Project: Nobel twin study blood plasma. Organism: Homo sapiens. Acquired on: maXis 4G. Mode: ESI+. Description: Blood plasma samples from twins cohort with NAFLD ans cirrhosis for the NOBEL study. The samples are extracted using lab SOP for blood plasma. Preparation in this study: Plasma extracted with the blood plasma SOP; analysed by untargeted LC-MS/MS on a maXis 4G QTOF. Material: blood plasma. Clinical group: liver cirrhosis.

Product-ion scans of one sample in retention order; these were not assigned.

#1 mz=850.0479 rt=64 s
m/z | I
--- | ---
164.950 | 5
175.985 | 5
212.915 | 7
213.968 | 5
230.946 | 5
237.937 | 5
245.932 | 8
319.931 | 12
321.921 | 5
355.813 | 6
360.933 | 5
369.931 | 6
388.993 | 5
431.957 | 7
543.946 | 6
550.146 | 5
807.929 | 9
808.001 | 100
808.938 | 6
809.012 | 15
810.003 | 5
850.051 | 22

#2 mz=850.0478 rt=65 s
m/z | I
--- | ---
227.123 | 5
228.922 | 5
231.987 | 5
244.923 | 5
319.921 | 5
320.911 | 5
338.925 | 5
339.941 | 5
359.946 | 10
391.930 | 6
403.945 | 5
411.943 | 5
451.951 | 6
651.479 | 6
672.024 | 4
675.985 | 6
677.018 | 4
807.934 | 9
807.998 | 100
809.004 | 17
810.007 | 5
850.044 | 21

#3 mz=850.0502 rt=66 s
m/z | I
--- | ---
115.040 | 7
172.964 | 7
218.860 | 6
227.928 | 8
232.921 | 12
248.917 | 14
261.124 | 8
389.933 | 7
491.735 | 7
495.968 | 7
503.969 | 7
543.956 | 11
563.967 | 10
613.392 | 7
635.992 | 7
675.158 | 7
675.994 | 8
676.989 | 9
790.027 | 7
808.001 | 100
809.004 | 30
850.053 | 44

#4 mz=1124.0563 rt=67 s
m/z | I
--- | ---
199.096 | 14
203.053 | 53
206.998 | 8
209.074 | 7
210.055 | 13
377.881 | 8
458.816 | 11
463.902 | 10
504.230 | 7
624.753 | 8
672.970 | 7
688.773 | 8
691.428 | 11
715.798 | 7
727.931 | 8
758.339 | 9
887.929 | 7
943.994 | 100
945.987 | 14
1039.948 | 9
1080.008 | 8
1081.952 | 7

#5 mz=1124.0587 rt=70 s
m/z | I
--- | ---
119.019 | 14
136.075 | 11
201.095 | 11
203.051 | 95
209.077 | 11
228.852 | 11
248.913 | 12
313.024 | 11
376.763 | 11
427.903 | 11
506.709 | 10
551.756 | 12
771.794 | 11
803.257 | 14
853.391 | 12
875.781 | 12
922.008 | 11
942.938 | 16
944.005 | 100
945.282 | 10
960.699 | 11
995.641 | 16

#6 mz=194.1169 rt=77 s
m/z | I
--- | ---
86.095 | 4
99.004 | 5
105.028 | 5
107.048 | 7
109.956 | 7
116.976 | 5
121.027 | 3
128.986 | 5
134.944 | 5
135.041 | 12
136.048 | 6
147.083 | 7
148.989 | 6
150.017 | 6
153.942 | 5
167.025 | 4
170.088 | 7
175.033 | 7
194.119 | 100

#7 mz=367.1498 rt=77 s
m/z | I
--- | ---
118.062 | 31
132.040 | 19
132.084 | 35
160.990 | 24
168.086 | 17
174.052 | 21
188.069 | 21
203.095 | 19
205.095 | 21
218.066 | 23
229.097 | 28
230.100 | 28
241.002 | 17
248.110 | 18
276.126 | 25
287.106 | 19
293.060 | 19
321.137 | 19
332.111 | 57
338.194 | 19
349.145 | 100
367.153 | 63

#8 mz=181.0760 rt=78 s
m/z | I
--- | ---
84.958 | 5
95.971 | 8
97.969 | 42
101.018 | 11
110.958 | 10
111.973 | 6
123.037 | 8
131.974 | 17
137.094 | 8
138.066 | 27
138.099 | 7
139.064 | 6
139.968 | 11
139.978 | 12
141.937 | 7
141.958 | 32
159.969 | 100
163.062 | 7
164.105 | 9
165.054 | 7
177.979 | 20
181.075 | 82

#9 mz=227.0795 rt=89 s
m/z | I
--- | ---
84.961 | 18
96.008 | 9
105.932 | 14
113.960 | 8
119.068 | 9
123.001 | 6
125.985 | 6
128.950 | 9
131.978 | 9
145.930 | 10
150.053 | 7
157.992 | 8
161.052 | 10
164.032 | 8
166.087 | 8
183.114 | 12
203.994 | 13
204.975 | 8
209.160 | 11
210.045 | 9
223.059 | 8
227.078 | 100

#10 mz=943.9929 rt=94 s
m/z | I
--- | ---
80.948 | 12
227.998 | 10
257.986 | 16
261.133 | 12
386.057 | 9
410.499 | 9
413.165 | 14
416.056 | 11
442.527 | 8
463.128 | 10
465.959 | 9
467.142 | 9
540.002 | 8
579.518 | 8
587.079 | 9
599.082 | 10
613.101 | 8
636.026 | 9
669.560 | 9
726.045 | 11
940.352 | 9
943.991 | 100

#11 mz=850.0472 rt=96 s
m/z | I
--- | ---
220.901 | 6
227.127 | 7
231.053 | 7
245.933 | 13
249.087 | 6
312.194 | 8
319.932 | 8
328.964 | 7
367.083 | 6
411.948 | 8
483.131 | 8
503.891 | 6
544.936 | 6
563.957 | 7
646.969 | 6
675.965 | 6
694.988 | 7
772.561 | 6
807.999 | 100
808.723 | 7
808.996 | 22
850.044 | 29

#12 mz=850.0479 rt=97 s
m/z | I
--- | ---
152.998 | 6
153.990 | 6
192.000 | 8
214.088 | 9
236.953 | 8
245.935 | 6
299.933 | 9
300.971 | 6
320.911 | 7
394.045 | 6
430.867 | 6
542.527 | 7
580.205 | 9
655.981 | 7
675.971 | 9
681.172 | 8
693.908 | 7
807.994 | 100
809.013 | 13
810.005 | 7
835.152 | 7
850.049 | 22

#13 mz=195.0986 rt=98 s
m/z | I
--- | ---
92.969 | 4
109.107 | 5
113.970 | 5
131.051 | 3
131.931 | 2
135.044 | 4
137.963 | 3
143.978 | 2
145.027 | 3
151.065 | 3
154.959 | 2
162.013 | 5
171.043 | 3
171.065 | 3
173.983 | 2
178.975 | 3
180.065 | 3
195.101 | 100

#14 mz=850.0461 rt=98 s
m/z | I
--- | ---
93.018 | 6
154.006 | 7
187.943 | 5
213.911 | 8
216.103 | 7
245.942 | 9
271.901 | 6
359.947 | 6
392.051 | 7
401.090 | 8
411.941 | 7
433.066 | 6
586.961 | 6
611.298 | 8
660.975 | 6
675.984 | 8
676.956 | 6
730.484 | 6
794.320 | 6
807.997 | 100
809.010 | 26
850.047 | 15

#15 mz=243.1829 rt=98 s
m/z | I
--- | ---
85.029 | 92
102.089 | 43
113.964 | 35
117.003 | 30
123.119 | 32
128.105 | 22
131.973 | 46
146.963 | 21
159.027 | 22
159.973 | 25
168.981 | 33
171.127 | 26
172.002 | 20
185.079 | 52
185.986 | 67
186.988 | 28
193.139 | 30
196.087 | 19
221.039 | 26
223.049 | 22
238.069 | 25
243.182 | 100

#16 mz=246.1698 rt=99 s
m/z | I
--- | ---
85.029 | 22
97.992 | 5
115.051 | 6
125.985 | 8
143.071 | 14
143.980 | 5
143.995 | 5
144.079 | 6
144.103 | 11
146.060 | 15
159.012 | 6
181.037 | 13
185.979 | 6
187.093 | 13
188.068 | 50
189.074 | 7
203.062 | 5
220.087 | 5
221.077 | 6
229.105 | 6
230.068 | 5
246.171 | 100

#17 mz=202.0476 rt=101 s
m/z | I
--- | ---
87.948 | 6
95.088 | 5
116.070 | 5
120.081 | 4
124.044 | 6
131.005 | 4
131.974 | 4
141.047 | 4
141.950 | 5
142.118 | 6
145.069 | 5
146.062 | 10
152.896 | 3
161.964 | 4
177.982 | 8
185.986 | 4
188.068 | 5
189.045 | 4
191.108 | 2
198.027 | 4
202.049 | 100

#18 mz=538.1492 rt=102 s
m/z | I
--- | ---
136.074 | 51
141.099 | 8
150.090 | 10
151.099 | 47
152.095 | 11
164.018 | 8
168.103 | 42
180.047 | 39
181.055 | 28
195.023 | 28
198.057 | 100
199.064 | 37
200.054 | 33
241.068 | 8
265.915 | 8
341.103 | 32
362.973 | 8
447.960 | 11
498.503 | 15
507.447 | 10
507.499 | 23
538.150 | 21

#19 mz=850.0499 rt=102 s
m/z | I
--- | ---
165.941 | 7
175.989 | 7
176.993 | 8
227.930 | 9
245.932 | 10
248.914 | 9
274.082 | 6
296.037 | 7
319.933 | 10
334.146 | 7
359.945 | 8
399.001 | 6
400.879 | 8
470.984 | 8
547.009 | 7
631.054 | 7
671.542 | 7
676.010 | 7
689.339 | 7
808.008 | 100
809.004 | 29
850.048 | 28

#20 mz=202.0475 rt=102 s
m/z | I
--- | ---
84.081 | 8
92.054 | 10
105.039 | 10
112.957 | 9
113.965 | 8
118.938 | 11
124.031 | 8
127.059 | 8
134.940 | 7
136.009 | 9
136.988 | 6
141.962 | 6
145.031 | 6
145.065 | 11
163.054 | 13
169.072 | 7
176.984 | 9
177.971 | 11
179.033 | 8
180.047 | 6
191.067 | 12
202.050 | 100

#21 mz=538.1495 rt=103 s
m/z | I
--- | ---
151.102 | 24
168.099 | 11
169.114 | 12
180.047 | 12
181.052 | 13
198.059 | 100
207.106 | 13
238.881 | 10
254.030 | 10
276.013 | 10
300.032 | 10
370.014 | 10
381.069 | 10
399.444 | 11
408.010 | 12
446.077 | 10
453.046 | 16
484.187 | 13
490.972 | 14
507.498 | 34
507.541 | 15
509.007 | 9

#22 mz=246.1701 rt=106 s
m/z | I
--- | ---
85.028 | 37
86.033 | 4
91.052 | 2
116.072 | 2
124.005 | 3
124.993 | 2
129.067 | 1
130.048 | 2
130.063 | 2
136.079 | 3
143.881 | 2
169.087 | 2
173.037 | 1
185.986 | 2
187.098 | 15
191.107 | 1
194.907 | 2
195.091 | 3
200.096 | 1
215.030 | 2
218.010 | 2
246.172 | 100

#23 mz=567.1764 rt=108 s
m/z | I
--- | ---
124.004 | 14
160.027 | 13
168.824 | 13
188.040 | 13
192.033 | 16
218.050 | 19
236.058 | 12
237.051 | 13
259.075 | 95
260.054 | 17
260.081 | 25
277.086 | 44
287.095 | 19
303.066 | 28
309.080 | 16
312.071 | 15
321.066 | 14
435.130 | 14
462.079 | 13
558.660 | 13
564.219 | 14
567.181 | 100

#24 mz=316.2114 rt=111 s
m/z | I
--- | ---
81.069 | 16
102.091 | 59
123.113 | 31
152.058 | 26
172.992 | 18
188.085 | 20
193.139 | 73
199.094 | 20
202.110 | 26
207.077 | 21
211.010 | 19
226.095 | 19
241.099 | 16
255.072 | 22
257.145 | 24
257.248 | 40
260.133 | 16
274.036 | 15
275.085 | 24
296.071 | 25
304.135 | 23
316.214 | 100

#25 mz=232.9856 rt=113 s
m/z | I
--- | ---
86.093 | 10
107.062 | 13
130.970 | 15
132.959 | 8
145.017 | 10
148.048 | 5
153.030 | 20
154.033 | 10
172.966 | 17
178.097 | 11
187.110 | 12
192.974 | 10
193.032 | 10
211.042 | 10
229.993 | 13
232.983 | 100

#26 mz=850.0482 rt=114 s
m/z | I
--- | ---
225.934 | 7
227.924 | 8
232.985 | 18
319.908 | 4
319.934 | 4
334.126 | 4
391.977 | 5
421.000 | 6
423.003 | 5
438.040 | 6
471.956 | 7
498.479 | 4
563.971 | 5
655.963 | 5
664.974 | 4
675.966 | 8
807.998 | 100
808.112 | 5
808.997 | 11
809.031 | 12
810.035 | 6
850.043 | 14

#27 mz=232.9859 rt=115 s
m/z | I
--- | ---
102.065 | 8
115.045 | 7
125.936 | 8
133.034 | 8
135.947 | 5
153.027 | 42
166.158 | 6
175.078 | 7
181.082 | 10
186.113 | 9
190.996 | 5
192.103 | 8
215.070 | 5
231.085 | 5
232.987 | 100

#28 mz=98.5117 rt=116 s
m/z | I
--- | ---
77.999 | 13
87.004 | 100
96.009 | 63

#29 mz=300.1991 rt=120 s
m/z | I
--- | ---
97.100 | 5
102.090 | 8
130.065 | 19
146.060 | 5
159.061 | 9
160.045 | 7
163.011 | 5
170.083 | 5
171.965 | 6
175.036 | 5
184.168 | 6
193.140 | 29
202.112 | 17
203.053 | 5
206.823 | 7
223.103 | 7
229.104 | 6
239.133 | 7
245.144 | 5
250.155 | 7
295.009 | 6
300.200 | 100

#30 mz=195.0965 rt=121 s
m/z | I
--- | ---
85.026 | 49
109.102 | 15
114.054 | 49
115.969 | 35
120.080 | 100
135.040 | 42
136.047 | 47
138.063 | 30
143.970 | 15
144.958 | 42
155.972 | 36
172.993 | 76
177.121 | 42

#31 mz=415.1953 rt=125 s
m/z | I
--- | ---
86.095 | 35
110.073 | 22
130.066 | 17
132.104 | 100
139.062 | 11
154.088 | 12
170.058 | 12
197.040 | 10
214.882 | 10
219.132 | 74
230.092 | 10
255.122 | 11
306.118 | 26
324.143 | 46
331.368 | 10
336.149 | 10
349.655 | 13
365.104 | 10
370.362 | 14
383.687 | 13
406.189 | 21
406.695 | 37

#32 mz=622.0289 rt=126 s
m/z | I
--- | ---
124.087 | 3
191.954 | 2
243.913 | 2
243.947 | 2
245.934 | 4
246.923 | 4
247.930 | 3
248.915 | 3
252.926 | 4
254.939 | 2
301.071 | 3
344.152 | 3
350.018 | 4
351.964 | 5
352.938 | 3
373.967 | 3
413.981 | 4
477.985 | 4
504.961 | 3
540.005 | 16
558.026 | 3
622.028 | 100

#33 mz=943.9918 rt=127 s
m/z | I
--- | ---
165.989 | 8
178.052 | 7
212.140 | 7
279.102 | 10
345.891 | 8
390.454 | 7
391.056 | 10
427.980 | 6
433.786 | 7
438.166 | 8
529.293 | 6
539.160 | 11
543.994 | 6
566.964 | 7
635.957 | 10
643.975 | 9
692.760 | 7
721.435 | 9
759.434 | 6
790.013 | 6
841.852 | 7
943.993 | 100

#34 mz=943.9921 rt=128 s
m/z | I
--- | ---
195.099 | 7
280.739 | 8
303.896 | 7
306.089 | 6
356.029 | 14
369.966 | 7
429.936 | 7
431.729 | 7
451.458 | 7
562.038 | 6
609.045 | 6
634.951 | 9
644.870 | 6
654.056 | 6
683.785 | 6
683.832 | 6
705.875 | 9
721.010 | 6
755.681 | 7
759.071 | 7
940.972 | 8
943.988 | 100

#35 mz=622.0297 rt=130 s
m/z | I
--- | ---
208.930 | 2
228.909 | 2
229.064 | 3
229.925 | 4
232.922 | 5
245.938 | 4
269.930 | 2
274.934 | 3
289.939 | 3
292.920 | 2
329.955 | 4
333.033 | 3
351.970 | 2
354.952 | 4
393.968 | 7
429.987 | 3
455.985 | 3
475.993 | 9
477.992 | 11
540.003 | 8
558.017 | 7
622.029 | 100

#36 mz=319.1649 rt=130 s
m/z | I
--- | ---
85.028 | 23
130.063 | 31
141.961 | 3
144.099 | 3
149.016 | 3
159.137 | 3
162.111 | 3
176.070 | 9
177.124 | 2
198.932 | 3
205.030 | 3
212.970 | 2
216.995 | 3
226.025 | 3
226.933 | 3
228.045 | 3
248.108 | 4
258.244 | 3
260.088 | 3
261.098 | 7
278.890 | 2
319.167 | 100

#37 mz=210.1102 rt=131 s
m/z | I
--- | ---
108.987 | 8
116.965 | 7
123.075 | 9
127.001 | 10
129.023 | 6
135.061 | 5
143.965 | 8
167.027 | 22
167.110 | 8
167.915 | 6
178.960 | 8
184.123 | 10
186.929 | 13
188.083 | 8
189.015 | 8
191.068 | 10
192.064 | 8
192.098 | 9
193.002 | 8
195.027 | 6
201.056 | 11
210.111 | 100

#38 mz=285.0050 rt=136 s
m/z | I
--- | ---
117.057 | 17
130.063 | 4
143.074 | 9
144.044 | 6
145.052 | 5
159.062 | 3
159.093 | 3
178.133 | 4
181.081 | 3
211.984 | 7
223.972 | 13
224.971 | 6
225.967 | 47
226.972 | 4
238.002 | 5
239.007 | 3
243.038 | 5
265.980 | 30
267.980 | 100
268.991 | 7
283.259 | 4
285.005 | 8

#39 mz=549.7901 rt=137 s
m/z | I
--- | ---
81.071 | 18
88.074 | 17
110.070 | 38
133.969 | 22
156.114 | 17
235.099 | 21
244.124 | 19
256.086 | 18
273.104 | 18
320.912 | 23
321.932 | 25
397.184 | 19
409.183 | 19
450.975 | 17
498.500 | 19
502.148 | 17
525.995 | 19
526.989 | 100
532.507 | 19
536.009 | 18
537.990 | 33
549.793 | 42

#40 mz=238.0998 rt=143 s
m/z | I
--- | ---
93.043 | 17
95.084 | 10
131.072 | 17
132.083 | 8
139.030 | 25
141.029 | 8
150.971 | 12
152.993 | 16
157.980 | 9
166.041 | 11
167.028 | 12
167.047 | 7
167.072 | 12
173.992 | 11
179.039 | 11
182.032 | 11
196.093 | 15
215.909 | 12
221.092 | 7
238.101 | 100

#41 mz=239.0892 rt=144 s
m/z | I
--- | ---
80.949 | 12
82.035 | 15
139.038 | 9
141.024 | 14
142.061 | 6
147.899 | 15
153.019 | 15
157.167 | 11
165.075 | 11
168.055 | 19
177.123 | 14
197.010 | 14
198.003 | 11
221.121 | 17
239.092 | 100

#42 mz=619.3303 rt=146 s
m/z | I
--- | ---
86.097 | 13
173.127 | 13
181.061 | 18
201.118 | 11
212.919 | 12
227.925 | 15
228.907 | 16
274.929 | 23
285.955 | 16
287.943 | 21
288.120 | 14
329.952 | 12
357.144 | 13
375.147 | 11
393.977 | 14
413.966 | 24
415.984 | 13
442.235 | 11
475.995 | 16
478.001 | 31
540.020 | 25
619.331 | 100

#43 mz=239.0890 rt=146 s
m/z | I
--- | ---
97.099 | 12
146.009 | 4
159.959 | 12
168.000 | 13
186.904 | 6
189.011 | 18
193.010 | 11
195.972 | 21
196.075 | 16
205.016 | 24
211.046 | 15
211.941 | 7
214.921 | 10
217.024 | 8
224.090 | 16
229.037 | 9
232.007 | 13
235.010 | 10
239.089 | 100

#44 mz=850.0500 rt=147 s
m/z | I
--- | ---
245.929 | 13
258.917 | 13
277.927 | 13
279.982 | 14
299.932 | 18
303.849 | 16
329.931 | 16
387.459 | 13
431.944 | 15
435.029 | 16
467.968 | 13
471.088 | 14
484.811 | 15
523.966 | 13
574.917 | 14
595.897 | 15
675.989 | 22
685.845 | 14
807.015 | 13
808.010 | 100
808.987 | 32
850.040 | 16

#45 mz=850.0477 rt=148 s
m/z | I
--- | ---
83.891 | 8
158.906 | 7
227.092 | 8
228.052 | 9
244.926 | 7
284.052 | 8
285.968 | 7
380.073 | 7
386.425 | 9
397.704 | 7
411.755 | 8
450.810 | 9
452.886 | 8
571.119 | 9
648.886 | 7
675.979 | 9
728.710 | 9
729.887 | 7
808.004 | 100
809.009 | 37
828.568 | 8
850.039 | 14

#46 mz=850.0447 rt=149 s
m/z | I
--- | ---
176.989 | 8
183.955 | 8
205.095 | 8
212.916 | 8
236.955 | 13
245.935 | 13
299.004 | 9
300.973 | 7
302.925 | 6
315.945 | 8
319.938 | 6
385.145 | 10
392.813 | 6
410.965 | 6
553.069 | 6
610.936 | 8
631.882 | 6
664.545 | 6
675.980 | 23
807.999 | 100
809.026 | 13
850.055 | 22

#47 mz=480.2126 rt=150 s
m/z | I
--- | ---
173.125 | 25
194.083 | 40
197.081 | 26
267.115 | 37
268.084 | 17
282.074 | 16
285.120 | 18
286.121 | 18
287.138 | 17
299.141 | 24
302.143 | 44
303.149 | 17
304.157 | 17
309.940 | 20
330.135 | 19
337.207 | 19
359.187 | 20
375.168 | 20
376.173 | 18
389.068 | 23
478.201 | 18
480.215 | 100

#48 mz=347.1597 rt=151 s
m/z | I
--- | ---
107.048 | 16
123.066 | 15
131.000 | 13
134.050 | 23
149.068 | 39
169.074 | 17
170.080 | 14
183.033 | 13
189.089 | 17
198.057 | 100
214.121 | 17
228.127 | 14
246.046 | 21
273.120 | 42
274.129 | 24
286.095 | 18
297.968 | 16
312.140 | 18
315.144 | 38
316.144 | 29
345.187 | 16
347.162 | 96

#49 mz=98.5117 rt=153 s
m/z | I
--- | ---
77.998 | 14
82.994 | 35
96.008 | 100

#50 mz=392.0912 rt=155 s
m/z | I
--- | ---
144.976 | 10
145.051 | 10
148.073 | 12
149.025 | 10
149.066 | 11
167.035 | 12
180.066 | 35
182.074 | 9
195.020 | 15
196.028 | 17
225.101 | 17
252.117 | 9
269.113 | 18
284.141 | 43
287.177 | 10
302.977 | 11
306.912 | 11
310.123 | 32
333.947 | 10
348.102 | 30
349.098 | 25
392.093 | 100

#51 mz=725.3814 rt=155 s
m/z | I
--- | ---
159.093 | 32
173.126 | 26
180.006 | 14
186.075 | 13
219.082 | 17
223.125 | 14
298.868 | 14
366.721 | 16
402.860 | 16
405.196 | 15
433.024 | 15
480.325 | 14
489.748 | 14
506.741 | 14
512.819 | 17
560.291 | 14
603.316 | 18
627.662 | 15
645.995 | 15
653.943 | 13
719.219 | 16
725.378 | 100

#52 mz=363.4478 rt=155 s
m/z | I
--- | ---
86.096 | 77
123.069 | 8
132.101 | 26
134.973 | 8
138.089 | 12
149.070 | 45
150.056 | 13
152.069 | 100
157.106 | 8
159.090 | 24
164.067 | 11
167.096 | 14
168.045 | 9
170.060 | 7
179.029 | 12
184.097 | 21
195.088 | 9
196.043 | 43
214.054 | 80
216.047 | 9
225.169 | 7
239.116 | 13

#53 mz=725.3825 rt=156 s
m/z | I
--- | ---
116.943 | 23
159.090 | 27
167.093 | 16
221.110 | 16
225.165 | 34
239.117 | 59
265.167 | 15
323.177 | 31
351.197 | 17
380.706 | 16
381.160 | 17
394.070 | 17
397.057 | 15
416.240 | 22
463.274 | 16
515.250 | 26
543.757 | 20
595.807 | 16
627.006 | 16
628.329 | 21
707.973 | 18
725.380 | 100

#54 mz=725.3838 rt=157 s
m/z | I
--- | ---
132.080 | 15
159.095 | 24
173.128 | 31
183.149 | 11
202.084 | 11
239.119 | 39
323.964 | 13
329.141 | 13
368.909 | 19
385.200 | 18
404.989 | 11
406.952 | 11
469.078 | 13
508.310 | 13
509.261 | 13
560.271 | 11
585.789 | 12
618.660 | 13
637.360 | 13
646.364 | 11
648.971 | 11
725.380 | 100

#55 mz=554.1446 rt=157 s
m/z | I
--- | ---
132.102 | 14
149.068 | 17
255.110 | 13
280.104 | 19
281.117 | 44
283.109 | 30
296.142 | 62
335.058 | 16
346.961 | 14
360.099 | 33
367.034 | 16
378.116 | 100
379.117 | 16
421.855 | 15
460.107 | 14
507.428 | 14
512.965 | 20
518.211 | 17
524.142 | 14
527.513 | 14
536.512 | 13
554.151 | 61

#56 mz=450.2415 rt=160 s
m/z | I
--- | ---
84.077 | 13
86.096 | 100
87.099 | 13
132.100 | 60
159.093 | 25
165.052 | 11
183.118 | 14
223.985 | 11
240.248 | 11
276.012 | 12
279.176 | 14
298.050 | 11
311.988 | 15
317.116 | 11
335.880 | 13
341.036 | 15
349.092 | 11
351.698 | 20
365.699 | 19
391.216 | 11
407.263 | 14
421.707 | 17

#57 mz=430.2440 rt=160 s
m/z | I
--- | ---
102.089 | 3
112.990 | 3
115.038 | 6
121.101 | 5
123.116 | 17
147.122 | 4
158.932 | 3
159.064 | 9
163.007 | 4
176.093 | 9
216.123 | 100
217.126 | 7
218.134 | 5
233.981 | 4
256.164 | 3
299.212 | 3
332.984 | 5
337.157 | 3
387.979 | 3
388.069 | 4
427.243 | 3
430.246 | 79

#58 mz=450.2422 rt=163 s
m/z | I
--- | ---
86.095 | 100
110.068 | 16
139.041 | 12
159.093 | 25
214.028 | 15
216.112 | 12
242.110 | 14
252.148 | 17
253.062 | 12
269.096 | 14
287.185 | 19
289.929 | 15
334.691 | 16
343.192 | 14
359.849 | 16
369.125 | 13
388.932 | 16
394.048 | 15
397.426 | 13
413.061 | 13
421.204 | 17
448.352 | 16

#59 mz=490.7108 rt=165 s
m/z | I
--- | ---
110.071 | 13
130.061 | 9
291.047 | 6
349.122 | 5
357.130 | 6
378.123 | 7
381.175 | 6
389.018 | 6
396.459 | 6
408.484 | 6
411.197 | 9
414.092 | 6
414.161 | 6
424.243 | 5
425.039 | 7
429.176 | 6
430.237 | 6
434.162 | 8
434.663 | 5
464.925 | 6
489.162 | 13
490.711 | 100

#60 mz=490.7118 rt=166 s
m/z | I
--- | ---
86.097 | 10
110.073 | 22
130.063 | 11
132.107 | 6
170.082 | 6
274.084 | 6
292.167 | 6
306.068 | 5
315.147 | 5
318.184 | 7
324.143 | 6
325.109 | 5
377.651 | 11
378.144 | 6
389.180 | 6
419.157 | 16
419.680 | 6
420.167 | 8
434.168 | 17
434.666 | 5
476.200 | 6
490.713 | 100

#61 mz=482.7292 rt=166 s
m/z | I
--- | ---
86.098 | 21
110.070 | 30
123.118 | 5
130.064 | 7
135.122 | 6
159.090 | 7
169.073 | 7
174.015 | 8
203.072 | 7
226.049 | 5
268.053 | 8
286.106 | 8
296.149 | 9
306.123 | 5
324.074 | 8
324.145 | 9
348.142 | 5
378.123 | 5
418.458 | 6
454.206 | 5
474.705 | 5
482.727 | 100

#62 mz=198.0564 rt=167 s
m/z | I
--- | ---
120.080 | 3
125.999 | 3
130.067 | 3
132.080 | 2
138.054 | 2
146.103 | 2
149.088 | 3
150.095 | 4
154.060 | 2
163.049 | 3
163.074 | 2
164.017 | 2
165.023 | 12
166.030 | 6
166.086 | 2
168.046 | 4
173.981 | 3
180.047 | 57
181.053 | 20
182.012 | 2
182.044 | 2
198.057 | 100

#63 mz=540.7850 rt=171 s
m/z | I
--- | ---
155.117 | 17
214.827 | 18
244.971 | 18
254.145 | 19
275.016 | 19
282.053 | 20
333.225 | 17
334.014 | 32
390.939 | 20
417.203 | 21
421.420 | 25
434.932 | 19
442.236 | 18
449.146 | 21
450.671 | 27
480.148 | 21
480.481 | 36
498.492 | 37
507.504 | 100
520.008 | 23
527.510 | 22
538.473 | 18
